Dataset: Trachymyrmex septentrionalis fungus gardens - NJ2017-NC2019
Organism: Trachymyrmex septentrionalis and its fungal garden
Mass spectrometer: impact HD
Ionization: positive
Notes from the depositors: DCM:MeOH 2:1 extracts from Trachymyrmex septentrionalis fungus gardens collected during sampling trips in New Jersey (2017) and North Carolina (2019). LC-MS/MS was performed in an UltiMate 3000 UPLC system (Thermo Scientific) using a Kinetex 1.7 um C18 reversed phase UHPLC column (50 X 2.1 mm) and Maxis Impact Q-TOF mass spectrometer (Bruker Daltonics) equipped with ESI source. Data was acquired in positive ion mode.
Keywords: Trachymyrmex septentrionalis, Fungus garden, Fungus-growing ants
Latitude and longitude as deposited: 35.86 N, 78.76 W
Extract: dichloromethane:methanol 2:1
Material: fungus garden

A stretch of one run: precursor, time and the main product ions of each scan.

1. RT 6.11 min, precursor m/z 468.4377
Tall (50-100%) | 311.2840,368.3449
Medium (10-50%) | 102.0638,312.2850,328.3114,369.3488,468.4371
Short (0-10%) | 85.0344,95.0561,109.0727,119.0587,123.0909,313.2917,329.3143,370.3502,394.3631,412.3705

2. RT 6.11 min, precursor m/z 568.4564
Tall (50-100%) | 368.3446
Medium (10-50%) | 123.0918,311.2840,369.3470,568.4550
Short (0-10%) | 81.0392,95.0548,102.0631,121.0747,312.2867,328.3112,370.3540,394.3608

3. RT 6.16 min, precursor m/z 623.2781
Tall (50-100%) | 540.0037,623.2811
Medium (10-50%) | 393.9649,413.9723,415.9672,455.9842,475.9901,477.9852,519.2366,531.2374,532.2396,536.2391,537.2421,541.0066,549.2475,550.2531,558.0145,559.2346,573.2118,591.2592,592.2645,621.2691

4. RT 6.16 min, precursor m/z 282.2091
Tall (50-100%) | 134.0724,282.2096
Medium (10-50%) | 210.1107,211.1189
Short (0-10%) | 135.0754,212.1228

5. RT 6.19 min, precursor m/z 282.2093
Tall (50-100%) | 134.0725,282.2098
Medium (10-50%) | 211.1178
Short (0-10%) | 106.0364,135.0762,210.1108

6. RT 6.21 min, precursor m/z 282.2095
Tall (50-100%) | 134.0727,282.2091
Medium (10-50%) | 211.1182
Short (0-10%) | 116.0800,130.0975,135.0755,162.1072,210.1123

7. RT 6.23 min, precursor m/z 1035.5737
Tall (50-100%) | 593.2755
Medium (10-50%) | 594.2787,1035.5704
Short (0-10%) | 259.1548,489.2093,533.2549,561.2693,591.2577,595.2801,969.5749,970.5787,1002.5704,1003.5781

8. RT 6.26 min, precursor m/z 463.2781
Tall (50-100%) | 463.2778
Medium (10-50%) | 355.2162
Short (0-10%) | 95.0580,105.0412,107.0581,109.0721,119.0620,121.0746,135.0928,138.0305,145.0776,147.0953,161.1112,163.0917,165.0707,189.0739,189.1090,356.2177,373.2272,460.4082,461.3249,461.3472

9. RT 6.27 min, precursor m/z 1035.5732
Tall (50-100%) | 593.2746
Medium (10-50%) | 591.2616,594.2778
Short (0-10%) | 259.1552,533.2504,535.2672,592.2611,595.2831,1002.5701,1035.5659

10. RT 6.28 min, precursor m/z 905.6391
Tall (50-100%) | 405.3085,407.3239,451.3160,903.5718
Medium (10-50%) | 187.1293,199.1308,201.1457,205.1412,213.1472,219.1572,245.1394,249.1333,406.3127,408.3284,423.3195,433.3043,452.3194,469.3255,575.2629,606.2831,631.3847,661.3026

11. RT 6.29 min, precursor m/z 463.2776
Tall (50-100%) | 463.2773
Medium (10-50%) | 355.2150
Short (0-10%) | 81.0390,95.0558,105.0421,121.0756,123.0922,135.0924,140.0469,145.0760,149.1080,151.0554,163.1270,165.0714,205.1028,356.2180,373.2273,379.3327,381.3439,445.3232,461.3189,461.3611

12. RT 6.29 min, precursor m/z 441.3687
Tall (50-100%) | 177.1438,219.1575
Medium (10-50%) | 95.0559,107.0579,109.0740,121.0748,123.0909,133.0767,135.0910,137.1074,145.0787,149.1095,159.0953,161.1113,175.1282,189.1440,191.1589,201.1464,203.1613,220.1612,233.1757,439.3161

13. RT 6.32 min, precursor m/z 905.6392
Tall (50-100%) | 405.3091,451.3155,575.2646,606.2844,661.3010,903.5660
Medium (10-50%) | 187.1297,199.1295,201.1464,205.1402,249.1345,406.3109,407.3221,423.3202,433.3031,452.3182,469.3276,520.2430,547.2706,576.2692,631.3844,662.3076

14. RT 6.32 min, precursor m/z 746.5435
Tall (50-100%) | 260.2242,514.4600
Medium (10-50%) | 150.0686,184.0542,231.1958,243.1959,259.1915,261.2110,272.2458,275.2252,276.2211,278.2352,292.2519,294.2327,313.2626,405.3087,515.4644,532.4698,533.4741,566.4749,589.4805,728.5333

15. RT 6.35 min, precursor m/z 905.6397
Tall (50-100%) | 575.2640,606.2825,661.3024,903.5655
Medium (10-50%) | 187.1297,201.1467,213.1466,405.3099,406.3127,407.3234,423.3189,433.3044,451.3152,469.3255,519.2390,520.2435,547.2678,548.2762,576.2675,593.2734,607.2872,662.3072

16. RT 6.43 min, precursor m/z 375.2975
Tall (50-100%) | 235.1338,249.1495,250.1572,375.2971
Medium (10-50%) | 157.0803,181.0812,195.0984,197.1150,207.0958,208.1054,209.1159,210.1208,211.1305,221.1158,223.1328,234.1233,236.1341,251.1636,252.1689
Short (0-10%) | 169.0814,182.0879,220.1090

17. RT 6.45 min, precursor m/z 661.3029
Tall (50-100%) | 473.2280,515.2410,575.2636,661.3018
Medium (10-50%) | 459.2144,460.2185,474.2340,487.2444,488.2509,516.2437,547.2687,576.2668,601.2805
Short (0-10%) | 475.2367,517.2466,519.2391,543.2364,548.2751,577.2709,602.2789,658.4744,659.4434

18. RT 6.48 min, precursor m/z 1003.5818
Tall (50-100%) | 970.5863,971.5851,1003.5792
Medium (10-50%) | 259.1559,260.1573,529.2760,694.3699,733.4309,734.4374,937.5831,938.5900,939.5888,968.5645,972.5881
Short (0-10%) | 443.2334,489.2383,515.2587,677.3702,693.3710,695.3804,1001.5637,1001.6550

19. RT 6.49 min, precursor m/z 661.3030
Tall (50-100%) | 473.2296,575.2636,661.3036
Medium (10-50%) | 459.2118,460.2189,474.2341,487.2469,515.2404,516.2443,547.2679,576.2701,601.2802,659.4633
Short (0-10%) | 461.2282,488.2475,517.2462,531.2321,543.2397,548.2682,577.2652,602.2846,658.4578

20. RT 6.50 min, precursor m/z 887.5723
Tall (50-100%) | 575.2636,885.5565,887.5730
Medium (10-50%) | 515.2397,576.2661,869.5624
Short (0-10%) | 184.0523,259.1560,459.2154,460.2203,473.2311,474.2340,487.2472,516.2469,517.2487,547.2678,577.2717,593.2734,599.3518,827.5422,870.5676,871.5692

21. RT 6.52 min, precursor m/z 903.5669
Tall (50-100%) | 575.2632,661.3021,903.5687
Medium (10-50%) | 515.2420,519.2386,520.2437,547.2678,548.2751,576.2662,593.2767,606.2846,607.2841,662.3069,663.3066,886.5610
Short (0-10%) | 460.2184,492.2495,521.2462,577.2668,592.2654,885.5594,887.5670

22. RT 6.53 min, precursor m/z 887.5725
Tall (50-100%) | 575.2640,885.5568,887.5739
Medium (10-50%) | 515.2420,576.2679
Short (0-10%) | 259.1579,283.0100,459.2131,473.2303,474.2299,487.2462,516.2468,547.2698,548.2726,577.2701,593.2717,825.5345,827.5444,869.5557,870.5659,871.5608

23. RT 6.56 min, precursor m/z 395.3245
Tall (50-100%) | 157.0794,159.0953,199.1307,211.1318,251.1666
Medium (10-50%) | 69.0363,95.0576,109.0732,143.0628,145.0780,169.0804,171.0941,183.0972,185.1130,195.0977,197.1148,209.1161,213.1449,223.1337,225.1486,253.1801,377.3104

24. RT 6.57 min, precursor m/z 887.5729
Tall (50-100%) | 575.2646,885.5563,887.5692
Medium (10-50%) | 441.3673,442.3702,515.2402,516.2459,576.2673
Short (0-10%) | 443.3742,445.3604,459.2127,473.2305,487.2470,547.2673,548.2740,577.2726,593.2753,827.5541,869.5589,870.5626

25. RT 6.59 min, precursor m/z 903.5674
Tall (50-100%) | 441.3673,575.2648,661.3016,903.5687
Medium (10-50%) | 442.3701,519.2348,520.2432,547.2693,548.2741,576.2684,593.2747,606.2836,607.2862,662.3065
Short (0-10%) | 515.2411,577.2700,592.2632,663.3060,885.5629,886.5613,887.5683,901.5558

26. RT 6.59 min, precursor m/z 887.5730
Tall (50-100%) | 575.2650,885.5558,887.5714
Medium (10-50%) | 119.0599,441.3685,442.3718,443.3744,515.2431,516.2449,576.2677,767.2929,885.3724
Short (0-10%) | 473.2300,487.2452,547.2676,577.2719,649.2136,689.2469,768.2988,807.3251,808.3257,869.5595

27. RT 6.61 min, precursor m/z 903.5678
Tall (50-100%) | 575.2642,661.3030,903.5690
Medium (10-50%) | 441.3670,473.3575,515.2395,519.2344,520.2423,547.2709,548.2736,576.2669,577.2726,593.2763,606.2833,607.2857,662.3054
Short (0-10%) | 474.3584,492.2495,521.2521,605.2416,663.3105,886.5640

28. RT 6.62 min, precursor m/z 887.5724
Tall (50-100%) | 575.2646,885.3733,885.5587,887.5715
Medium (10-50%) | 119.0594,515.2424,516.2464,576.2679,649.2111,689.2465,690.2475,767.2922,768.2966,807.3259,808.3294
Short (0-10%) | 441.3696,473.2311,547.2687,571.1652,577.2708,650.2145,869.5599

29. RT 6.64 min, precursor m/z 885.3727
Tall (50-100%) | 119.0597,441.3678,575.2637,885.3727
Medium (10-50%) | 442.3704,515.2418,576.2681,649.2120,689.2432,690.2459,767.2916,768.2946,807.3248,808.3285
Short (0-10%) | 91.0242,377.0471,443.3749,455.0970,495.1309,516.2429,571.1628,650.2141

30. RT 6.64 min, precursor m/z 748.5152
Tall (50-100%) | 573.4861
Medium (10-50%) | 313.2639,467.3691,574.4909,589.4835
Short (0-10%) | 95.0562,109.0737,180.1194,239.2211,261.2078,277.2063,278.1006,282.2696,314.2661,317.2357,352.1431,468.3724,507.4016,575.4935,590.3788,590.4905,745.5256

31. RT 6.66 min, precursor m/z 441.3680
Tall (50-100%) | 439.3520,441.3675
Medium (10-50%) | 149.0735,189.1452,233.1752,287.2246
Short (0-10%) | 95.0557,107.0577,109.0742,121.0761,133.0773,135.0929,137.1083,149.1105,161.1109,175.1283,177.1436,191.1592,207.1575,215.1632,235.1552,288.2297

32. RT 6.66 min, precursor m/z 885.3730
Tall (50-100%) | 575.2646,885.3730
Medium (10-50%) | 119.0594,515.2426,576.2670,649.2122,689.2455,767.2928,768.2973,807.3238,808.3298
Short (0-10%) | 377.0471,473.2285,495.1282,516.2460,547.2678,571.1628,577.2719,690.2469,769.2939,869.5607,870.5667

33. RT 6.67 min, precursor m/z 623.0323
Tall (50-100%) | 540.0038,623.0316
Medium (10-50%) | 393.9640,413.9711,415.9649,455.9833,475.9891,477.9848,558.0153
Short (0-10%) | 289.9310,291.9277,329.9495,331.9458,333.9404,351.9512,457.9795,478.9808,541.0060,620.4083

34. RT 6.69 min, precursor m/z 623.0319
Tall (50-100%) | 540.0040,623.0309
Medium (10-50%) | 393.9634,413.9724,415.9670,455.9821,475.9908,477.9854,558.0150
Short (0-10%) | 289.9301,311.9367,329.9490,331.9446,333.9401,351.9503,395.9605,457.9764,478.9850,541.0081,621.4322

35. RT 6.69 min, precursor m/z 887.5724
Tall (50-100%) | 575.2638,885.5562,887.5707
Medium (10-50%) | 515.2417,516.2459,576.2679
Short (0-10%) | 283.0067,439.3520,459.2147,473.2303,474.2321,487.2462,517.2520,547.2687,548.2731,577.2674,593.2748,594.2758,827.5421,869.5622,870.5644,885.3749

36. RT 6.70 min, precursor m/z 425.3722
Tall (50-100%) | 95.0569,109.0740,119.0595,121.0752,123.0910,133.0766,135.0932,147.0941,149.1098,161.1109,163.1270,175.1274,189.1447,191.1613,217.1788
Medium (10-50%) | 107.0585,137.1084,177.1442,205.1775,245.2117,271.2287,425.3718

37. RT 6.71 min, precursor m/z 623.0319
Tall (50-100%) | 540.0041,623.0317
Medium (10-50%) | 331.9444,393.9640,413.9727,415.9660,455.9836,475.9896,477.9856,558.0154
Short (0-10%) | 125.9670,269.9234,274.9201,289.9315,290.9154,351.9519,353.9476,373.9576,457.9797,478.9841,541.0087

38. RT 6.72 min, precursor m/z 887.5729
Tall (50-100%) | 575.2643,885.5571,887.5710
Medium (10-50%) | 515.2417,576.2658
Short (0-10%) | 219.0846,259.1538,459.2146,460.2164,473.2334,474.2311,487.2488,495.2964,516.2462,547.2698,548.2667,577.2690,593.2711,825.5259,827.5474,869.5615,870.5633

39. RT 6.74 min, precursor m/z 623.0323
Tall (50-100%) | 540.0043,623.0320
Medium (10-50%) | 331.9445,393.9630,413.9708,415.9672,455.9840,475.9893,477.9853,558.0140
Short (0-10%) | 269.9246,287.9338,289.9317,290.9168,291.9254,351.9523,353.9481,373.9572,395.9626,457.9796,541.0060

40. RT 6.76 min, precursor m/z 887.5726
Tall (50-100%) | 575.2637,885.5553,887.5698
Medium (10-50%) | 495.2966,515.2429,516.2446,576.2677
Short (0-10%) | 413.2626,459.2129,460.2234,473.2304,474.2328,487.2435,496.3000,547.2657,548.2716,577.2707,593.2790,825.5373,827.5558,869.5605,870.5638

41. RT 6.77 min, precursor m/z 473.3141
Tall (50-100%) | 305.1193,361.1850
Medium (10-50%) | 249.0538,306.1223,362.1883,417.2492
Short (0-10%) | 106.0226,250.0582,363.1934,418.2506,471.3403,473.3123

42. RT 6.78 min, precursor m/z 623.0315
Tall (50-100%) | 540.0040,623.0309
Medium (10-50%) | 331.9442,393.9640,413.9721,415.9667,455.9828,475.9896,477.9854,558.0140
Short (0-10%) | 269.9246,289.9313,290.9165,349.9546,351.9527,353.9459,373.9571,457.9797,541.0081

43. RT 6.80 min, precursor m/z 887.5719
Tall (50-100%) | 575.2641,885.5560,887.5710
Medium (10-50%) | 515.2413,516.2453,576.2666
Short (0-10%) | 459.2124,473.2291,474.2351,487.2491,495.2975,547.2684,548.2713,577.2689,593.2747,825.5338,826.5363,827.5476,869.5612,870.5632

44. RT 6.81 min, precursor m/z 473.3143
Tall (50-100%) | 305.1196,361.1840
Medium (10-50%) | 249.0533,306.1217,362.1879,417.2487
Short (0-10%) | 106.0225,147.0943,250.0572,363.1906,418.2503,471.3403,473.3127

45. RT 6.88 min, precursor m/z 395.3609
Tall (50-100%) | 133.0767,145.0782,147.0939,159.0956,395.3601
Medium (10-50%) | 81.0385,91.0250,95.0560,105.0421,107.0586,109.0742,117.0436,119.0598,121.0748,123.0909,131.0612,135.0925,157.0793,161.1109,173.1124,199.1303,213.1472

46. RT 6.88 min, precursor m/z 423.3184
Tall (50-100%) | 423.3187
Short (0-10%) | 81.0387,93.0414,95.0574,109.0746,121.0745,123.0908,133.0752,135.0938,137.1083,147.0938,149.1102,161.1096,173.1115,187.1271,189.1451,215.1626,229.1793,245.2165,269.2133,285.2112,405.3462

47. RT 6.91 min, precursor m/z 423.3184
Tall (50-100%) | 423.3185
Medium (10-50%) | 107.0586,123.0910,380.3261,408.3206,421.3422
Short (0-10%) | 95.0559,109.0733,111.0918,114.1022,123.0167,135.0961,149.1091,161.1094,163.1280,175.1282,177.0703,203.1629,269.2123,403.3454,405.3508,420.4330

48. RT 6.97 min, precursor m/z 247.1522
Tall (50-100%) | 124.0616
Medium (10-50%) | 107.0325,148.0649
Short (0-10%) | 135.0529,165.0888,166.0937,189.0959,228.2129

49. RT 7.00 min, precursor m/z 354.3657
Tall (50-100%) | 354.3643
Medium (10-50%) | 284.2828
Short (0-10%) | 88.0458,102.0629,116.0818,158.1312,285.2867,286.2896

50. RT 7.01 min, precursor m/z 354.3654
Tall (50-100%) | 354.3651
Medium (10-50%) | 284.2828
Short (0-10%) | 88.0460,102.0630,116.0797,144.1143,158.1317,285.2859,286.2900

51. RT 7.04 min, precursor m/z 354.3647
Tall (50-100%) | 354.3649
Medium (10-50%) | 284.2829
Short (0-10%) | 88.0461,95.0574,102.0629,111.0543,144.1161,158.1322,285.2858

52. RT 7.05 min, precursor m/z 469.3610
Tall (50-100%) | 469.3621
Medium (10-50%) | 95.0566,109.0741,203.0135,467.3364,467.3679
Short (0-10%) | 81.0399,83.0551,119.0607,123.0911,135.0928,149.1071,177.1470,189.0320,190.0295,215.0843,429.3076,431.3204,466.3332,466.4968,467.4399,467.4960

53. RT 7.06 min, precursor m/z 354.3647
Tall (50-100%) | 354.3643
Medium (10-50%) | 284.2824
Short (0-10%) | 88.0458,102.0639,158.1329,172.1474,285.2872,286.2871,312.3169

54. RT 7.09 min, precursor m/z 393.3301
Tall (50-100%) | 127.0138
Medium (10-50%) | 95.0554,109.0021,109.0745,141.0328,169.0668,183.0832
Short (0-10%) | 81.0389,83.0541,93.0394,97.0713,107.0583,123.0912,128.0178,133.0775,135.0931,145.0282,147.0937,149.1151,157.0789,159.0952,197.1047

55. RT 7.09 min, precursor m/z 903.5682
Tall (50-100%) | 575.2640,661.3033,903.5695
Medium (10-50%) | 515.2437,520.2437,547.2704,548.2733,576.2678,605.2424,662.3074
Short (0-10%) | 521.2561,577.2730,591.2528,593.2745,606.2452,606.2850,623.2474,663.3098,885.5633,886.5701,887.5574,901.6489

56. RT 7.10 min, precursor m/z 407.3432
Tall (50-100%) | 139.0154
Medium (10-50%) | 141.0315
Short (0-10%) | 95.0574,109.0732,121.0734,123.0904,125.0344,127.0135,135.0936,140.0194,142.0352,147.0943,149.1118,163.1256,405.3254

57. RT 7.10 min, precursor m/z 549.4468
Tall (50-100%) | 549.4459
Medium (10-50%) | 293.1978,296.3198,546.4204,547.3824,547.4252
Short (0-10%) | 95.0570,97.0705,107.0578,109.0751,123.0923,133.0807,149.1126,165.0715,187.1296,224.0739,260.2281,281.0534,294.2012,509.3563,547.4731,547.5091

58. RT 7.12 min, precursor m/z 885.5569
Tall (50-100%) | 885.5566
Medium (10-50%) | 515.2415,575.2646,576.2690
Short (0-10%) | 459.2127,473.2315,487.2487,516.2441,533.2540,547.2669,548.2690,577.2694,592.2715,593.2747,607.2540,609.2693,825.5366,826.5394,827.5487,828.5497,869.5620,870.5695

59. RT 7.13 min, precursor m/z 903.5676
Tall (50-100%) | 575.2643,661.3037,903.5677
Medium (10-50%) | 515.2421,520.2449,521.2506,547.2674,548.2754,576.2672,577.2701,591.2590,605.2395,606.2465,606.2869,609.2690,623.2473,662.3098,901.6432
Short (0-10%) | 593.2794,663.3039,885.5556,886.5599

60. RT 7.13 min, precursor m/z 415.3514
Tall (50-100%) | 151.0534
Medium (10-50%) | 123.0574,149.0737,177.0705,191.0867,413.3629
Short (0-10%) | 95.0553,109.0755,119.0585,121.0750,131.0632,135.0548,145.0775,149.1102,152.0578,163.0527,173.0749,187.0932,205.1052,371.3257,384.3323,412.3882
